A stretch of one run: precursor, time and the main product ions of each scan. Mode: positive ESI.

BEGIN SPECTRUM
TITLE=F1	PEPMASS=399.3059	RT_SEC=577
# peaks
399.3073 | 1000
397.2849 | 146
397.1759 | 102
353.2196 | 89
195.9736 | 87
255.0868 | 81
203.0026 | 78
397.2048 | 74
204.0212 | 70
255.0322 | 70
331.9390 | 65
179.0415 | 63
397.3219 | 63
269.1194 | 61
105.0030 | 59
121.0967 | 59
217.1042 | 54
397.1150 | 54
90.9776 | 52
87.9769 | 50
158.9684 | 50
172.0060 | 50
201.0761 | 48
97.0243 | 46
273.1836 | 46
279.1572 | 46
209.0219 | 44
284.8132 | 44
397.3820 | 44
228.9507 | 41
82.9458 | 39
213.1158 | 39
233.0364 | 39
397.4224 | 39
184.8892 | 37
337.1695 | 37
END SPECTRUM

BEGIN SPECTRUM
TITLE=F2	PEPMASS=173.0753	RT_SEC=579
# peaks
173.0771 | 1000
130.0606 | 152
131.0760 | 80
147.0871 | 77
87.0157 | 68
83.0208 | 60
160.0958 | 54
150.9722 | 48
END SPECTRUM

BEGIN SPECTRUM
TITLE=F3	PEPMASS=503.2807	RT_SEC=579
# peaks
503.2821 | 1000
337.1097 | 108
501.2725 | 103
457.2468 | 100
268.9939 | 98
303.1722 | 98
501.3377 | 95
308.9606 | 83
151.0117 | 81
298.9661 | 81
200.9794 | 78
501.3705 | 73
231.1079 | 66
268.0468 | 66
436.8726 | 66
104.9930 | 64
163.0004 | 64
262.8657 | 64
331.9594 | 64
500.9993 | 64
252.8741 | 61
101.0717 | 59
301.0193 | 59
183.0587 | 54
263.9237 | 54
264.9955 | 54
500.2506 | 51
469.3926 | 49
475.2896 | 49
267.1145 | 46
276.0268 | 46
417.3758 | 46
125.1319 | 44
223.0877 | 44
317.9751 | 44
344.8810 | 44
END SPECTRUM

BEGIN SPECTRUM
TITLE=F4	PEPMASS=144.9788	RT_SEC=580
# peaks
121.9658 | 1000
144.9818 | 279
131.9614 | 106
123.9650 | 47
122.9688 | 40
END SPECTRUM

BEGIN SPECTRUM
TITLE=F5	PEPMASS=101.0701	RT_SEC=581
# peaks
101.0713 | 1000
83.0870 | 76
END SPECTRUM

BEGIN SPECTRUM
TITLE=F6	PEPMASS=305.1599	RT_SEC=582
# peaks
305.1562 | 1000
168.0372 | 276
190.0207 | 232
170.0297 | 218
303.1064 | 171
303.1735 | 154
191.0222 | 140
249.1416 | 133
160.0950 | 116
170.9583 | 109
281.0652 | 109
257.1443 | 102
289.1356 | 99
126.8886 | 92
104.0077 | 89
258.0085 | 89
169.1119 | 82
148.0096 | 78
171.9974 | 78
177.0528 | 78
240.0333 | 78
169.0836 | 72
90.9761 | 68
155.9645 | 68
212.2380 | 68
213.2426 | 65
251.1273 | 65
158.9109 | 61
206.1147 | 61
80.9495 | 58
208.9025 | 58
180.9093 | 55
END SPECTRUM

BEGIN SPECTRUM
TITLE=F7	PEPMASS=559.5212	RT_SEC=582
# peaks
559.5181 | 1000
133.0886 | 267
557.5031 | 262
457.2767 | 238
323.1459 | 228
226.9436 | 213
557.4374 | 213
516.3260 | 188
120.9844 | 178
557.2465 | 178
247.1191 | 173
515.3199 | 173
177.1165 | 163
226.9044 | 153
117.0916 | 143
557.4008 | 143
352.9012 | 139
520.9512 | 139
141.0937 | 134
211.0901 | 134
511.9494 | 134
147.0124 | 129
365.1896 | 129
90.9812 | 124
145.0835 | 124
207.1590 | 124
168.0738 | 119
309.1754 | 119
243.9183 | 114
359.1282 | 114
324.2294 | 109
411.2644 | 109
82.9464 | 104
236.1335 | 104
511.4377 | 104
210.9943 | 99
END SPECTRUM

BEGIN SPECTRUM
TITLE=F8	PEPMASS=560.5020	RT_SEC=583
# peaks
560.5099 | 1000
226.9515 | 168
515.3165 | 105
83.0809 | 83
90.9785 | 78
235.1597 | 78
558.0118 | 76
223.0959 | 74
87.0450 | 70
292.2057 | 70
337.1161 | 70
467.9938 | 70
557.4380 | 68
203.1083 | 65
359.0921 | 65
359.0486 | 63
457.2762 | 63
524.3229 | 63
217.0115 | 59
288.9541 | 59
295.8915 | 59
319.8840 | 59
229.0210 | 57
235.1289 | 57
253.9316 | 57
493.2100 | 57
150.9771 | 54
169.0325 | 54
368.9366 | 54
195.0990 | 52
558.4248 | 52
219.0256 | 50
279.1946 | 50
299.9944 | 50
337.1549 | 50
515.2729 | 50
END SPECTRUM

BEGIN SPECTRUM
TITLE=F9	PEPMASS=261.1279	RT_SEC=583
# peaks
261.1307 | 1000
126.0283 | 162
90.9805 | 86
148.0083 | 64
202.0567 | 56
106.0050 | 54
109.9255 | 48
238.0057 | 46
99.0470 | 44
153.0102 | 44
202.1360 | 40
228.9123 | 40
205.1134 | 36
END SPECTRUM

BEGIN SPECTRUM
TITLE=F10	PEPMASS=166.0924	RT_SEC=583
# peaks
124.0868 | 1000
125.0724 | 132
148.0824 | 90
125.0874 | 82
83.0614 | 57
107.0581 | 39
84.0438 | 39
92.0060 | 37
149.0847 | 22
81.0735 | 20
END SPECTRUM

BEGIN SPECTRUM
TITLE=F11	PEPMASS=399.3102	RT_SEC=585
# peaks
399.3088 | 1000
329.1654 | 58
101.0701 | 51
233.0309 | 51
397.2849 | 48
197.1172 | 46
397.2426 | 38
333.1301 | 32
167.0357 | 31
180.0615 | 31
361.0357 | 31
380.2745 | 31
309.1732 | 29
147.0117 | 28
231.1197 | 28
282.9970 | 28
341.2154 | 28
352.1562 | 28
83.0592 | 27
90.9772 | 26
125.0321 | 26
195.9721 | 26
123.0407 | 25
270.9803 | 25
330.1573 | 25
334.1049 | 25
373.7008 | 25
177.1115 | 23
303.9507 | 23
355.2183 | 23
159.9682 | 22
207.1005 | 22
239.0845 | 22
397.1809 | 22
176.9488 | 21
255.0577 | 21
END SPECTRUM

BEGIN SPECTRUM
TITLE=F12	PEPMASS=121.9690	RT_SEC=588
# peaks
121.9660 | 1000
104.8956 | 51
96.0795 | 39
END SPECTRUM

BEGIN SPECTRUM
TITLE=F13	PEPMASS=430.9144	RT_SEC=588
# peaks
226.9494 | 1000
158.9614 | 384
90.9771 | 318
429.2778 | 310
429.3072 | 293
428.3020 | 291
233.0772 | 121
184.8841 | 94
429.2232 | 89
428.3755 | 84
227.9491 | 79
429.1814 | 79
365.1347 | 71
309.1263 | 69
428.3600 | 69
168.1718 | 67
319.0609 | 67
170.0340 | 64
227.8951 | 64
135.0029 | 62
176.9753 | 62
288.1172 | 62
359.2624 | 62
269.1330 | 59
119.0863 | 57
179.0678 | 57
242.1278 | 57
280.0766 | 57
198.9551 | 54
223.0954 | 54
234.0812 | 52
236.0493 | 52
243.0975 | 52
87.9769 | 49
233.0296 | 49
366.1323 | 47
END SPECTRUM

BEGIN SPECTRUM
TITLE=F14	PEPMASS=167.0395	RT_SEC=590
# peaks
124.0863 | 1000
125.0823 | 232
148.0878 | 69
151.0096 | 67
109.0708 | 36
150.9858 | 35
84.0338 | 34
126.0788 | 32
149.1112 | 31
81.0695 | 30
150.0649 | 30
107.0614 | 29
151.0921 | 27
149.0901 | 26
127.0886 | 25
151.0492 | 21
150.0951 | 20
END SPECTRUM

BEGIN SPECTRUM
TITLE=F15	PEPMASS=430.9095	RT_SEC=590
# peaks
226.9515 | 1000
429.2839 | 480
90.9781 | 462
158.9658 | 404
428.3093 | 203
365.1481 | 111
168.0317 | 95
179.0638 | 92
226.9103 | 67
200.9535 | 65
216.0004 | 62
123.0629 | 60
294.9992 | 60
332.8961 | 58
161.0016 | 55
190.0203 | 55
216.9209 | 55
264.0739 | 53
267.1139 | 53
170.0330 | 51
176.0344 | 51
215.0066 | 51
294.1022 | 51
321.1451 | 51
105.0059 | 48
298.9834 | 48
365.9873 | 48
227.9517 | 46
230.0119 | 46
235.9602 | 46
263.1253 | 46
372.2042 | 46
231.0222 | 44
257.1619 | 44
309.1902 | 44
195.9678 | 42
END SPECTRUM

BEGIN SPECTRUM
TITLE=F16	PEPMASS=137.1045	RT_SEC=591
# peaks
137.1074 | 1000
96.0795 | 87
94.0279 | 54
97.0431 | 54
123.0635 | 49
END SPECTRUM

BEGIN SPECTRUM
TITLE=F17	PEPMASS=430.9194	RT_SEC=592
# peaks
226.9479 | 1000
429.2830 | 513
428.3003 | 253
158.9626 | 173
90.9752 | 171
185.0246 | 71
264.9744 | 71
166.0585 | 69
226.0369 | 67
196.8715 | 64
293.1782 | 64
188.0321 | 62
429.1720 | 62
383.2533 | 60
429.3525 | 60
173.9845 | 56
218.9104 | 56
162.9968 | 53
304.0789 | 53
235.0373 | 51
375.1779 | 51
294.9570 | 49
311.2856 | 49
366.1468 | 49
175.0271 | 47
229.9449 | 47
305.9469 | 47
235.9613 | 44
183.2123 | 40
281.1545 | 40
170.0282 | 38
312.9911 | 36
365.1373 | 36
423.7501 | 36
END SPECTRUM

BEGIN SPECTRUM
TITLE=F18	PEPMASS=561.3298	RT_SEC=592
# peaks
559.3820 | 1000
561.3224 | 979
559.5156 | 594
515.3181 | 151
148.0134 | 89
216.9193 | 83
169.0413 | 64
312.7903 | 64
90.9738 | 60
174.9462 | 56
321.1081 | 56
247.1646 | 54
293.1648 | 54
417.0664 | 54
559.0096 | 54
414.3881 | 52
497.2109 | 52
559.2838 | 52
310.3111 | 50
337.1059 | 50
390.7807 | 50
158.9667 | 48
427.2684 | 48
141.0717 | 46
257.9570 | 46
325.1215 | 46
327.3286 | 46
414.1335 | 46
503.3050 | 46
525.2115 | 46
516.3132 | 44
181.0820 | 43
191.0125 | 43
303.9149 | 43
357.1262 | 43
399.2334 | 43
END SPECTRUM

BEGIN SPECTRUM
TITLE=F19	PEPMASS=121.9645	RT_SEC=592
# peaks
121.9654 | 1000
83.0536 | 68
84.0445 | 46
END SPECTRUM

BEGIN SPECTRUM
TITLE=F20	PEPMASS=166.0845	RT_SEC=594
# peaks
124.0859 | 1000
125.0816 | 163
83.0599 | 127
148.0887 | 81
149.0820 | 60
84.0445 | 50
149.0711 | 47
122.9570 | 34
127.0860 | 34
85.0391 | 33
81.0688 | 30
151.0621 | 30
123.0938 | 29
107.0483 | 26
91.9908 | 24
107.0636 | 24
148.0586 | 23
81.0400 | 21
END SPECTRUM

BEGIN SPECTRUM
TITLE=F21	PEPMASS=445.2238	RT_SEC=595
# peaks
443.3353 | 1000
443.2267 | 354
331.9495 | 284
315.0950 | 252
263.9600 | 173
306.9053 | 165
179.0701 | 157
221.1107 | 150
399.9315 | 142
306.9421 | 130
316.1014 | 130
377.1939 | 126
101.0732 | 122
239.1363 | 122
91.0565 | 118
399.2413 | 118
162.9728 | 110
185.0773 | 110
235.9658 | 110
389.1827 | 110
195.9639 | 106
243.9374 | 106
183.0661 | 102
315.9673 | 102
139.0688 | 94
233.0321 | 94
333.0672 | 94
138.0671 | 91
197.0782 | 91
329.0437 | 91
343.1685 | 91
399.1772 | 91
162.0147 | 87
217.1219 | 87
319.2635 | 87
376.9318 | 87
END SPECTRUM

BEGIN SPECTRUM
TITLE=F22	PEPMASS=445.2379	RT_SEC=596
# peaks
445.2394 | 1000
443.3336 | 411
443.2973 | 146
90.9782 | 121
333.1066 | 109
389.1711 | 78
443.2346 | 56
263.9574 | 53
233.0289 | 48
226.9499 | 47
109.1022 | 46
259.0312 | 44
389.2520 | 42
82.9426 | 39
347.1623 | 39
133.0393 | 38
133.0826 | 36
179.0667 | 35
101.0693 | 33
315.0512 | 33
431.2402 | 33
241.0481 | 31
148.9824 | 30
299.0099 | 30
442.2076 | 30
443.1914 | 30
237.1425 | 29
247.0859 | 29
195.9712 | 27
399.9265 | 27
316.0474 | 26
441.4745 | 26
442.2916 | 26
292.1154 | 25
315.8809 | 25
318.9724 | 25
END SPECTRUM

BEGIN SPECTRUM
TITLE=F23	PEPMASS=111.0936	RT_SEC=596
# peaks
111.0911 | 1000
97.0107 | 196
79.0008 | 79
END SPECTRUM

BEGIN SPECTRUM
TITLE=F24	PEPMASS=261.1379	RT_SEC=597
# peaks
90.9775 | 1000
158.9642 | 718
240.8667 | 518
201.1112 | 447
244.1245 | 400
192.0245 | 353
205.1212 | 330
204.1307 | 318
151.0160 | 282
218.1718 | 282
118.0532 | 271
126.0275 | 271
217.0926 | 247
234.1532 | 235
216.1388 | 212
END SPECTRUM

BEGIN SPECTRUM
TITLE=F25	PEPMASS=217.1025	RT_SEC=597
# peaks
217.1053 | 1000
90.9780 | 196
80.9482 | 61
199.1033 | 43
172.0714 | 39
201.1147 | 39
177.1120 | 37
174.9675 | 34
174.9938 | 32
135.0639 | 28
149.0095 | 28
137.0910 | 27
END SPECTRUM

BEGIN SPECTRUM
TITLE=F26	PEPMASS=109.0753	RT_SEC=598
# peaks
109.0743 | 1000
108.0795 | 185
109.0286 | 41
END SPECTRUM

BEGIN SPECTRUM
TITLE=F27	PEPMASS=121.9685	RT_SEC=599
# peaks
121.9659 | 1000
93.0566 | 54
120.0849 | 45
END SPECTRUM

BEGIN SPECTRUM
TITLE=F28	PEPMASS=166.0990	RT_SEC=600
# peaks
166.0973 | 1000
124.0855 | 847
148.0858 | 120
125.0756 | 70
125.0946 | 61
107.0583 | 41
81.0425 | 39
137.1151 | 38
112.0769 | 22
83.0535 | 20
123.0974 | 20
139.0842 | 18
148.1141 | 18
END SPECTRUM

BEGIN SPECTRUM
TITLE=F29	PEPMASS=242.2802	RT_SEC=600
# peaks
195.9686 | 1000
107.9638 | 627
159.0958 | 597
175.0288 | 597
213.9801 | 582
182.0863 | 493
214.1116 | 478
172.9793 | 448
90.9662 | 433
131.0618 | 433
175.9572 | 358
114.0901 | 343
212.0929 | 343
173.0762 | 328
174.1008 | 328
184.0857 | 328
134.0644 | 313
163.0837 | 313
161.1038 | 284
158.0689 | 269
END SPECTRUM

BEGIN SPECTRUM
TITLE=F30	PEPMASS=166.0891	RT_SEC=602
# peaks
124.0875 | 1000
148.0850 | 104
125.0688 | 77
125.0871 | 73
84.0453 | 49
151.0158 | 28
107.0575 | 26
123.0897 | 22
83.0631 | 20
85.0393 | 20
END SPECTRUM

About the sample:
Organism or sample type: Homo sapiens
MS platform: impact
Study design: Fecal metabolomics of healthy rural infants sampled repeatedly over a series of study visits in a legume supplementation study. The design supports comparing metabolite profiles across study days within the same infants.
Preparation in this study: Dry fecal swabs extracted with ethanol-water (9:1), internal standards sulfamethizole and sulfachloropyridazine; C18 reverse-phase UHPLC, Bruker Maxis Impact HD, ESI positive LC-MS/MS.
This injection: clinical group: healthy; material: feces; extract: ethanol-water (9:1); time: day 6; method: C18 reverse phase, ESI positive, Maxis Impact HD
Study: Malawi Legume Study
